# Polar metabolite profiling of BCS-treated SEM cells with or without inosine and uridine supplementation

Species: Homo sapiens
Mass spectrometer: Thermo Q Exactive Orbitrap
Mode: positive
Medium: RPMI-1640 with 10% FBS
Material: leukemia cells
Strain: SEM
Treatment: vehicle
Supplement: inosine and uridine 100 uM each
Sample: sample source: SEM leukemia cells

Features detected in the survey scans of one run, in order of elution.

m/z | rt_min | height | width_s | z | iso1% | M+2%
192.138 | 5.07 | 2.0e5 | 54 | - | - | -
173.056 | 5.07 | 1.9e5 | 37 | - | - | -
90.547 | 5.07 | 1.3e5 | 10 | - | - | -
294.115 | 5.07 | 1.2e5 | 53 | - | - | -
502.244 | 5.07 | 1.1e5 | 73 | - | - | -
157.078 | 5.07 | 9.2e4 | 17 | - | - | -
770.602 | 5.07 | 9.0e4 | 54 | - | - | -
348.994 | 5.07 | 8.9e4 | 27 | - | - | -
830.905 | 5.07 | 8.2e4 | 29 | - | - | -
230.066 | 5.07 | 7.7e4 | 8 | - | - | -
419.113 | 5.07 | 7.6e4 | 14 | - | - | -
752.513 | 5.07 | 7.6e4 | 6 | - | - | -
512.415 | 5.07 | 6.6e4 | 10 | - | - | -
333.299 | 5.07 | 6.0e4 | 10 | - | - | -
127.073 | 5.09 | 2.9e5 | 18 | - | - | -
107.065 | 5.09 | 1.9e5 | 18 | - | - | -
119.085 | 5.09 | 1.6e5 | 7 | - | - | -
380.984 | 5.09 | 1.5e5 | 46 | - | - | -
276.088 | 5.09 | 1.2e5 | 12 | - | - | -
775.638 | 5.09 | 1.2e5 | 75 | - | - | -
87.399 | 5.09 | 1.1e5 | 66 | - | - | -
147.092 | 5.09 | 1.0e5 | 82 | - | - | -
111.059 | 5.09 | 8.5e4 | 14 | - | - | -
621.439 | 5.09 | 8.2e4 | 37 | - | - | -
152.054 | 5.11 | 6.3e5 | 22 | - | - | -
135.027 | 5.11 | 2.5e5 | 21 | - | - | -
71.939 | 5.11 | 2.2e5 | 48 | - | - | -
204.106 | 5.11 | 2.2e5 | 25 | - | - | -
398.010 | 5.11 | 1.4e5 | 59 | - | - | -
215.131 | 5.11 | 1.2e5 | 18 | - | - | -
151.058 | 5.11 | 1.1e5 | 10 | - | - | -
172.067 | 5.11 | 8.8e4 | 21 | - | - | -
432.279 | 5.11 | 7.5e4 | 8 | - | - | -
267.195 | 5.11 | 6.6e4 | 15 | - | - | -
200.184 | 5.11 | 6.5e4 | 10 | - | - | -
134.035 | 5.13 | 3.0e5 | 22 | - | - | -
794.603 | 5.13 | 1.9e5 | 51 | - | - | -
159.092 | 5.13 | 1.4e5 | 23 | - | - | -
203.175 | 5.13 | 1.0e5 | 16 | - | - | -
132.081 | 5.13 | 7.9e4 | 6 | - | - | -
790.557 | 5.13 | 7.1e4 | 24 | - | - | -
368.425 | 5.13 | 6.9e4 | 14 | - | - | -
204.087 | 5.15 | 5.5e5 | 68 | - | - | -
367.004 | 5.15 | 2.3e5 | 36 | - | - | -
84.508 | 5.15 | 1.5e5 | 14 | - | - | -
172.141 | 5.15 | 1.3e5 | 93 | - | - | -
816.643 | 5.15 | 1.1e5 | 35 | - | - | -
198.104 | 5.15 | 1.1e5 | 16 | - | - | -
346.978 | 5.15 | 9.6e4 | 21 | - | - | -
353.324 | 5.15 | 9.2e4 | 81 | - | - | -
216.196 | 5.15 | 7.8e4 | 67 | - | - | -
120.030 | 5.15 | 6.4e4 | 7 | - | - | -
168.011 | 5.16 | 2.9e5 | 61 | - | - | -
400.305 | 5.16 | 1.2e5 | 48 | - | - | -
188.055 | 5.16 | 1.1e5 | 24 | - | - | -
87.623 | 5.16 | 9.8e4 | 62 | - | - | -
770.563 | 5.16 | 9.5e4 | 57 | - | - | -
835.602 | 5.16 | 9.1e4 | 51 | - | - | -
180.175 | 5.16 | 7.1e4 | 8 | - | - | -
242.211 | 5.16 | 6.5e4 | 7 | - | - | -
237.196 | 5.18 | 3.2e5 | 54 | - | - | -
414.233 | 5.18 | 1.2e5 | 13 | - | - | -
153.042 | 5.18 | 1.0e5 | 16 | - | - | -
156.124 | 5.18 | 9.5e4 | 14 | - | - | -
362.157 | 5.18 | 8.3e4 | 12 | - | - | -
280.162 | 5.18 | 7.1e4 | 10 | - | - | -
368.315 | 5.18 | 7.0e4 | 21 | - | - | -
364.989 | 5.20 | 7.2e5 | 36 | - | - | -
351.010 | 5.20 | 2.1e5 | 32 | - | - | -
86.060 | 5.20 | 1.8e5 | 46 | - | - | -
156.066 | 5.20 | 1.8e5 | 46 | - | - | -
650.467 | 5.20 | 1.2e5 | 73 | - | - | -
506.257 | 5.20 | 1.2e5 | 73 | - | - | -
370.279 | 5.20 | 8.5e4 | 20 | - | - | -
396.199 | 5.20 | 8.4e4 | 60 | - | - | -
89.997 | 5.22 | 2.0e5 | 14 | - | - | -
190.071 | 5.22 | 1.4e5 | 57 | - | - | -
838.628 | 5.22 | 1.2e5 | 64 | - | - | -
251.046 | 5.22 | 1.1e5 | 67 | - | - | -
368.264 | 5.22 | 1.0e5 | 54 | - | - | -
102.058 | 5.22 | 8.9e4 | 7 | - | - | -
791.624 | 5.22 | 8.0e4 | 36 | - | - | -
144.081 | 5.22 | 7.9e4 | 18 | - | - | -
203.139 | 5.24 | 4.9e5 | 25 | - | - | -
681.482 | 5.24 | 1.1e5 | 69 | - | - | -
205.082 | 5.24 | 7.0e4 | 16 | - | - | -
422.337 | 5.26 | 1.6e5 | 75 | - | - | -
365.993 | 5.26 | 1.2e5 | 38 | - | - | -
382.999 | 5.26 | 1.0e5 | 21 | - | - | -
217.071 | 5.26 | 8.7e4 | 38 | - | - | -
118.091 | 5.26 | 8.0e4 | 9 | - | - | -
337.031 | 5.28 | 1.2e5 | 38 | - | - | -
314.146 | 5.28 | 1.1e5 | 84 | - | - | -
748.616 | 5.28 | 1.1e5 | 80 | - | - | -
537.192 | 5.28 | 1.0e5 | 70 | - | - | -
468.389 | 5.28 | 9.1e4 | 30 | - | - | -
294.154 | 5.28 | 8.7e4 | 12 | - | - | -
403.232 | 5.28 | 6.5e4 | 7 | - | - | -
93.021 | 5.28 | 6.0e4 | 10 | - | - | -
83.060 | 5.30 | 7.4e5 | 153 | - | - | -
344.227 | 5.30 | 1.2e5 | 81 | - | - | -
113.023 | 5.30 | 1.2e5 | 30 | - | - | -
350.326 | 5.30 | 1.0e5 | 66 | - | - | -
127.039 | 5.30 | 1.0e5 | 20 | - | - | -
147.080 | 5.30 | 9.6e4 | 69 | - | - | -
276.088 | 5.30 | 7.7e4 | 10 | - | - | -
730.572 | 5.30 | 7.3e4 | 16 | - | - | -
134.081 | 5.32 | 1.9e5 | 27 | - | - | -
720.587 | 5.32 | 1.2e5 | 70 | - | - | -
95.060 | 5.32 | 8.2e4 | 23 | - | - | -
120.061 | 5.34 | 1.7e5 | 24 | - | - | -
120.069 | 5.34 | 1.6e5 | 17 | - | - | -
102.051 | 5.34 | 1.5e5 | 32 | - | - | -
121.062 | 5.34 | 1.2e5 | 39 | - | - | -
424.363 | 5.34 | 1.0e5 | 27 | - | - | -
752.513 | 5.34 | 9.1e4 | 51 | - | - | -
190.107 | 5.34 | 8.3e4 | 44 | - | - | -
517.041 | 5.36 | 2.9e5 | 40 | - | - | -
90.547 | 5.36 | 1.7e5 | 17 | - | - | -
188.128 | 5.36 | 7.9e4 | 21 | - | - | -
256.227 | 5.36 | 6.0e4 | 7 | - | - | -
201.087 | 5.38 | 7.1e5 | 5 | - | - | -
167.081 | 5.38 | 5.0e5 | 5 | - | - | -
141.066 | 5.38 | 4.2e5 | 23 | - | - | -
186.076 | 5.38 | 2.6e5 | 64 | - | - | -
137.071 | 5.38 | 2.2e5 | 6 | - | - | -
161.092 | 5.38 | 1.3e5 | 34 | - | - | -
123.055 | 5.38 | 1.1e5 | 70 | - | - | -
198.043 | 5.38 | 1.0e5 | 28 | - | - | -
101.071 | 5.38 | 8.7e4 | 29 | - | - | -
239.066 | 5.38 | 8.6e4 | 6 | - | - | -
337.329 | 5.38 | 7.8e4 | 20 | - | - | -
240.152 | 5.38 | 7.6e4 | 13 | - | - | -
139.075 | 5.38 | 6.8e4 | 9 | - | - | -
248.076 | 5.38 | 6.6e4 | 16 | - | - | -
150.112 | 5.40 | 1.0e5 | 82 | - | - | -
235.081 | 5.40 | 7.8e4 | 22 | - | - | -
702.538 | 5.40 | 6.4e4 | 15 | - | - | -
305.102 | 5.42 | 2.3e5 | 17 | - | - | -
160.060 | 5.42 | 1.3e5 | 40 | - | - | -
158.118 | 5.42 | 1.3e5 | 30 | - | - | -
250.109 | 5.42 | 1.0e5 | 15 | - | - | -
800.614 | 5.42 | 9.0e4 | 33 | - | - | -
130.164 | 5.42 | 6.7e4 | 12 | - | - | -
291.253 | 5.42 | 6.0e4 | 12 | - | - | -
180.175 | 5.42 | 6.0e4 | 14 | - | - | -
306.098 | 5.43 | 8.4e5 | 17 | 1 | 12 | -
138.076 | 5.43 | 8.2e5 | 34 | - | - | -
159.076 | 5.43 | 2.9e5 | 21 | - | - | -
384.295 | 5.43 | 1.1e5 | 69 | - | - | -
845.438 | 5.43 | 1.1e5 | 90 | - | - | -
745.556 | 5.43 | 8.3e4 | 14 | - | - | -
144.102 | 5.43 | 5.8e4 | 15 | - | - | -
288.088 | 5.45 | 1.8e5 | 17 | - | - | -
84.509 | 5.45 | 1.2e5 | 20 | - | - | -
390.119 | 5.45 | 1.1e5 | 43 | - | - | -
576.004 | 5.45 | 1.1e5 | 29 | - | - | -
277.200 | 5.45 | 8.6e4 | 35 | - | - | -
129.102 | 5.47 | 4.6e5 | 29 | - | - | -
229.154 | 5.47 | 1.5e5 | 32 | - | - | -
172.116 | 5.47 | 6.6e4 | 21 | - | - | -
148.097 | 5.49 | 3.1e5 | 28 | - | - | -
144.138 | 5.49 | 1.7e5 | 50 | - | - | -
163.112 | 5.49 | 7.8e4 | 19 | - | - | -
242.211 | 5.49 | 6.9e4 | 8 | - | - | -
214.071 | 5.51 | 2.3e5 | 44 | - | - | -
795.607 | 5.51 | 8.7e4 | 10 | - | - | -
217.082 | 5.51 | 8.0e4 | 16 | - | - | -
123.080 | 5.51 | 7.8e4 | 36 | - | - | -
194.085 | 5.51 | 5.9e4 | 8 | - | - | -
72.044 | 5.53 | 6.3e5 | 45 | - | - | -
102.058 | 5.53 | 2.5e5 | 23 | - | - | -
130.061 | 5.53 | 1.4e5 | 55 | - | - | -
382.134 | 5.53 | 1.1e5 | 28 | - | - | -
277.055 | 5.53 | 5.9e4 | 9 | - | - | -
320.078 | 5.55 | 4.9e5 | 45 | 1 | 15 | -
498.027 | 5.55 | 1.7e5 | 34 | - | - | -
730.573 | 5.55 | 6.8e4 | 15 | - | - | -
119.081 | 5.57 | 4.5e5 | 47 | - | - | -
120.061 | 5.57 | 1.6e5 | 27 | - | - | -
197.056 | 5.57 | 7.3e4 | 25 | - | - | -
90.055 | 5.59 | 5.9e5 | 37 | - | - | -
74.060 | 5.59 | 2.9e5 | 43 | - | - | -
155.154 | 5.59 | 1.5e5 | 14 | - | - | -
319.081 | 5.59 | 1.4e5 | 40 | - | - | -
120.101 | 5.59 | 1.3e5 | 34 | - | - | -
85.028 | 5.59 | 1.3e5 | 64 | - | - | -
420.319 | 5.59 | 1.1e5 | 96 | - | - | -
164.055 | 5.59 | 1.1e5 | 24 | - | - | -
200.184 | 5.59 | 8.8e4 | 46 | - | - | -
163.148 | 5.59 | 6.2e4 | 10 | - | - | -
130.086 | 5.61 | 2.3e5 | 34 | - | - | -
302.067 | 5.61 | 1.2e5 | 28 | - | - | -
274.274 | 5.61 | 7.7e4 | 20 | - | - | -
124.039 | 5.61 | 7.0e4 | 22 | - | - | -
114.066 | 5.61 | 6.7e4 | 17 | - | - | -
163.133 | 5.61 | 6.1e4 | 7 | - | - | -
718.537 | 5.61 | 5.4e4 | 8 | - | - | -
548.010 | 5.63 | 6.6e5 | 25 | 1 | 25 | 14
450.933 | 5.63 | 6.6e5 | 32 | - | - | -
102.083 | 5.63 | 1.4e5 | 10 | - | - | -
452.929 | 5.63 | 9.2e4 | 24 | - | - | -
120.101 | 5.63 | 8.4e4 | 6 | - | - | -
205.118 | 5.63 | 7.0e4 | 7 | - | - | -
816.643 | 5.63 | 6.7e4 | 6 | - | - | -
120.070 | 5.65 | 1.7e5 | 32 | - | - | -
103.052 | 5.65 | 1.4e5 | 30 | - | - | -
202.180 | 5.65 | 1.2e5 | 68 | - | - | -
665.464 | 5.65 | 9.9e4 | 67 | - | - | -
286.249 | 5.65 | 9.0e4 | 27 | - | - | -
269.211 | 5.65 | 8.3e4 | 91 | - | - | -
337.031 | 5.65 | 7.2e4 | 15 | - | - | -
152.057 | 5.67 | 3.3e5 | 22 | - | - | -
156.029 | 5.67 | 2.6e5 | 23 | - | - | -
119.085 | 5.67 | 1.8e5 | 47 | - | - | -
425.287 | 5.67 | 1.6e5 | 70 | - | - | -
280.162 | 5.67 | 8.2e4 | 44 | - | - | -
173.201 | 5.67 | 6.7e4 | 15 | - | - | -
210.061 | 5.68 | 3.9e5 | 27 | - | - | -
518.033 | 5.68 | 1.3e5 | 43 | - | - | -
451.936 | 5.68 | 1.2e5 | 36 | - | - | -
172.106 | 5.68 | 7.7e4 | 8 | - | - | -
354.248 | 5.68 | 7.3e4 | 5 | - | - | -
404.309 | 5.68 | 6.0e4 | 9 | - | - | -
146.045 | 5.70 | 3.2e5 | 22 | - | - | -
185.165 | 5.70 | 3.0e5 | 20 | - | - | -
102.059 | 5.70 | 1.9e5 | 21 | - | - | -
337.104 | 5.70 | 9.8e4 | 29 | - | - | -
512.416 | 5.70 | 8.0e4 | 23 | - | - | -
155.045 | 5.70 | 7.2e4 | 12 | - | - | -
254.211 | 5.72 | 6.5e4 | 17 | - | - | -
222.086 | 5.72 | 5.5e4 | 10 | - | - | -
201.087 | 5.74 | 9.0e5 | 5 | - | - | -
275.087 | 5.74 | 8.9e5 | 5 | - | - | -
410.073 | 5.74 | 8.4e5 | 5 | - | - | -
442.037 | 5.74 | 7.2e5 | 5 | - | - | -
293.097 | 5.74 | 4.8e5 | 6 | - | - | -
240.050 | 5.74 | 4.4e5 | 5 | - | - | -
428.084 | 5.74 | 4.1e5 | 3 | - | - | -
249.108 | 5.74 | 3.6e5 | 7 | - | - | -
258.061 | 5.74 | 3.3e5 | 5 | - | - | -
182.190 | 5.74 | 3.2e5 | 22 | - | - | -
366.066 | 5.74 | 2.8e5 | 7 | - | - | -
477.950 | 5.74 | 2.8e5 | 8 | - | - | -
239.066 | 5.74 | 2.5e5 | 7 | - | - | -
191.103 | 5.74 | 2.3e5 | 15 | - | - | -
215.066 | 5.74 | 2.1e5 | 21 | - | - | -
166.071 | 5.74 | 1.4e5 | 22 | - | - | -
466.907 | 5.74 | 1.4e5 | 27 | - | - | -
137.071 | 5.74 | 1.3e5 | 12 | - | - | -
304.066 | 5.74 | 1.2e5 | 12 | - | - | -
101.071 | 5.74 | 1.1e5 | 13 | - | - | -
84.508 | 5.74 | 1.1e5 | 15 | - | - | -
126.055 | 5.74 | 1.0e5 | 55 | - | - | -
388.253 | 5.74 | 1.0e5 | 92 | - | - | -
168.065 | 5.74 | 9.4e4 | 64 | - | - | -
468.389 | 5.74 | 8.7e4 | 38 | - | - | -
230.066 | 5.74 | 7.6e4 | 37 | - | - | -
129.066 | 5.74 | 7.2e4 | 16 | - | - | -
362.157 | 5.74 | 7.0e4 | 19 | - | - | -
308.279 | 5.74 | 5.7e4 | 13 | - | - | -
421.959 | 5.76 | 1.8e5 | 29 | - | - | -
338.088 | 5.76 | 1.7e5 | 25 | - | - | -
134.118 | 5.76 | 1.5e5 | 21 | - | - | -
214.091 | 5.76 | 1.3e5 | 73 | - | - | -
142.123 | 5.76 | 1.3e5 | 65 | - | - | -
149.060 | 5.76 | 1.1e5 | 80 | - | - | -
413.022 | 5.76 | 1.0e5 | 43 | - | - | -
152.034 | 5.76 | 9.0e4 | 43 | - | - | -
846.903 | 5.76 | 8.9e4 | 15 | - | - | -
400.305 | 5.76 | 8.8e4 | 24 | - | - | -
621.439 | 5.76 | 8.5e4 | 27 | - | - | -
118.082 | 5.76 | 6.3e4 | 7 | - | - | -
156.102 | 5.78 | 3.3e5 | 21 | - | - | -
179.126 | 5.78 | 2.7e5 | 38 | - | - | -
211.180 | 5.78 | 8.3e4 | 39 | - | - | -
123.097 | 5.80 | 2.8e5 | 21 | - | - | -
183.194 | 5.80 | 6.0e4 | 12 | - | - | -
102.128 | 5.82 | 9.0e5 | 19 | - | - | -
241.154 | 5.82 | 4.7e5 | 24 | - | - | -
173.165 | 5.82 | 3.1e5 | 12 | - | - | -
261.131 | 5.82 | 1.2e5 | 49 | - | - | -
123.103 | 5.82 | 7.6e4 | 13 | - | - | -
277.199 | 5.82 | 7.5e4 | 16 | - | - | -
294.116 | 5.82 | 7.1e4 | 22 | - | - | -
232.043 | 5.82 | 5.2e4 | 7 | - | - | -
136.039 | 5.84 | 8.8e4 | 16 | - | - | -
709.492 | 5.84 | 5.1e4 | 7 | - | - | -
188.128 | 5.86 | 1.0e5 | 28 | - | - | -
274.274 | 5.86 | 8.0e4 | 7 | - | - | -
116.065 | 5.88 | 6.1e5 | 12 | - | - | -
132.138 | 5.88 | 3.1e5 | 10 | - | - | -
242.222 | 5.88 | 1.6e5 | 17 | - | - | -
544.015 | 5.88 | 9.2e4 | 8 | - | - | -
371.315 | 5.88 | 8.9e4 | 20 | - | - | -
614.482 | 5.88 | 8.7e4 | 20 | - | - | -
319.094 | 5.88 | 8.5e4 | 29 | - | - | -
90.659 | 5.88 | 7.5e4 | 10 | - | - | -
175.148 | 5.88 | 7.4e4 | 22 | - | - | -
835.603 | 5.88 | 5.8e4 | 10 | - | - | -
435.938 | 5.90 | 3.4e5 | 44 | - | - | -
418.949 | 5.90 | 1.9e5 | 36 | - | - | -
116.059 | 5.90 | 9.5e4 | 7 | - | - | -
205.118 | 5.90 | 5.5e4 | 8 | - | - | -
691.994 | 5.92 | 1.4e5 | 27 | - | - | -
118.122 | 5.92 | 1.3e5 | 8 | - | - | -
108.044 | 5.92 | 1.1e5 | 18 | - | - | -
120.044 | 5.92 | 8.1e4 | 20 | - | - | -
171.145 | 5.92 | 5.6e4 | 8 | - | - | -
128.143 | 5.94 | 3.7e5 | 10 | - | - | -
116.084 | 5.94 | 1.4e5 | 13 | - | - | -
460.977 | 5.94 | 1.3e5 | 14 | - | - | -
119.085 | 5.94 | 1.2e5 | 9 | - | - | -
84.508 | 5.94 | 9.0e4 | 22 | - | - | -
418.932 | 5.94 | 8.9e4 | 12 | - | - | -
247.087 | 5.94 | 8.9e4 | 12 | - | - | -
404.308 | 5.94 | 6.6e4 | 7 | - | - | -
307.113 | 5.94 | 6.6e4 | 14 | - | - | -
420.955 | 5.95 | 9.1e5 | 39 | - | - | -
170.096 | 5.95 | 1.5e5 | 91 | - | - | -
424.363 | 5.95 | 8.3e4 | 22 | - | - | -
458.307 | 5.95 | 7.5e4 | 17 | - | - | -
502.393 | 5.95 | 7.0e4 | 7 | - | - | -
172.116 | 5.95 | 6.7e4 | 12 | - | - | -
658.509 | 5.95 | 6.6e4 | 9 | - | - | -
368.315 | 5.95 | 6.1e4 | 8 | - | - | -
158.093 | 5.95 | 5.8e4 | 9 | - | - | -
157.097 | 5.97 | 2.5e5 | 29 | - | - | -
501.002 | 5.97 | 1.7e5 | 21 | - | - | -
518.369 | 5.97 | 1.2e5 | 17 | - | - | -
368.264 | 5.97 | 1.2e5 | 24 | - | - | -
186.124 | 5.97 | 9.3e4 | 13 | - | - | -
133.079 | 5.97 | 9.2e4 | 20 | - | - | -
514.314 | 5.97 | 9.0e4 | 12 | - | - | -
166.123 | 5.97 | 7.6e4 | 12 | - | - | -
461.971 | 5.97 | 7.1e4 | 20 | - | - | -
512.416 | 5.97 | 6.0e4 | 13 | - | - | -
791.626 | 5.97 | 5.0e4 | 8 | - | - | -
121.081 | 5.99 | 6.5e5 | 32 | - | - | -
117.068 | 5.99 | 5.0e5 | 33 | - | - | -
459.974 | 5.99 | 2.7e5 | 40 | - | - | -
496.938 | 5.99 | 1.4e5 | 17 | - | - | -
286.248 | 5.99 | 1.2e5 | 16 | - | - | -
240.152 | 5.99 | 7.9e4 | 34 | - | - | -
512.043 | 5.99 | 7.6e4 | 10 | - | - | -
124.039 | 5.99 | 6.9e4 | 6 | - | - | -
116.066 | 6.01 | 7.2e5 | 27 | - | - | -
116.080 | 6.01 | 1.7e5 | 8 | - | - | -
213.160 | 6.01 | 1.1e5 | 89 | - | - | -
141.139 | 6.01 | 1.1e5 | 9 | - | - | -
779.518 | 6.01 | 9.4e4 | 14 | - | - | -
445.177 | 6.01 | 8.5e4 | 14 | - | - | -
839.913 | 6.01 | 7.5e4 | 14 | - | - | -
90.547 | 6.03 | 2.8e5 | 40 | - | - | -
81.045 | 6.03 | 1.2e5 | 90 | - | - | -
159.149 | 6.03 | 1.2e5 | 10 | - | - | -
283.175 | 6.03 | 1.1e5 | 88 | - | - | -
152.047 | 6.03 | 1.0e5 | 43 | - | - | -
199.001 | 6.03 | 8.1e4 | 14 | - | - | -
157.170 | 6.05 | 4.1e5 | 13 | - | - | -
436.931 | 6.05 | 2.8e5 | 32 | - | - | -
116.079 | 6.05 | 2.3e5 | 13 | - | - | -
206.077 | 6.05 | 2.0e5 | 17 | - | - | -
830.906 | 6.05 | 1.5e5 | 35 | 1 | 39 | -
116.038 | 6.07 | 5.2e5 | 10 | - | - | -
440.942 | 6.07 | 2.7e5 | 18 | - | - | -
854.884 | 6.07 | 6.6e4 | 7 | - | - | -
143.154 | 6.09 | 2.7e5 | 12 | - | - | -
852.887 | 6.09 | 2.3e5 | 16 | - | - | -
630.049 | 6.09 | 1.3e5 | 25 | - | - | -
146.165 | 6.09 | 9.3e4 | 20 | - | - | -
124.024 | 6.11 | 2.1e5 | 24 | - | - | -
347.058 | 6.11 | 2.0e5 | 20 | - | - | -
174.128 | 6.11 | 1.2e5 | 96 | - | - | -
258.072 | 6.13 | 1.5e5 | 8 | - | - | -
304.150 | 6.13 | 1.3e5 | 12 | - | - | -
311.037 | 6.13 | 1.3e5 | 8 | - | - | -
205.082 | 6.13 | 1.2e5 | 13 | - | - | -
542.237 | 6.13 | 1.0e5 | 12 | - | - | -
401.070 | 6.13 | 9.9e4 | 7 | - | - | -
415.098 | 6.13 | 8.8e4 | 10 | - | - | -
116.105 | 6.15 | 4.1e5 | 12 | - | - | -
116.038 | 6.15 | 3.6e5 | 3 | - | - | -
158.045 | 6.15 | 2.4e5 | 16 | - | - | -
786.163 | 6.15 | 2.2e5 | 14 | - | - | -
189.123 | 6.15 | 1.5e5 | 29 | - | - | -
283.086 | 6.15 | 1.4e5 | 8 | - | - | -
274.079 | 6.15 | 1.3e5 | 10 | - | - | -
270.073 | 6.15 | 1.3e5 | 8 | - | - | -
262.128 | 6.15 | 1.3e5 | 68 | - | - | -
299.037 | 6.15 | 1.2e5 | 9 | - | - | -
744.553 | 6.15 | 8.0e4 | 7 | - | - | -
166.071 | 6.15 | 7.0e4 | 7 | - | - | -
155.010 | 6.17 | 4.9e5 | 14 | - | - | -
681.029 | 6.17 | 2.3e5 | 16 | - | - | -
230.113 | 6.17 | 1.4e5 | 23 | - | - | -
404.118 | 6.17 | 1.2e5 | 9 | - | - | -
114.055 | 6.17 | 1.1e5 | 15 | - | - | -
160.097 | 6.17 | 9.5e4 | 10 | - | - | -
207.106 | 6.17 | 9.4e4 | 7 | - | - | -
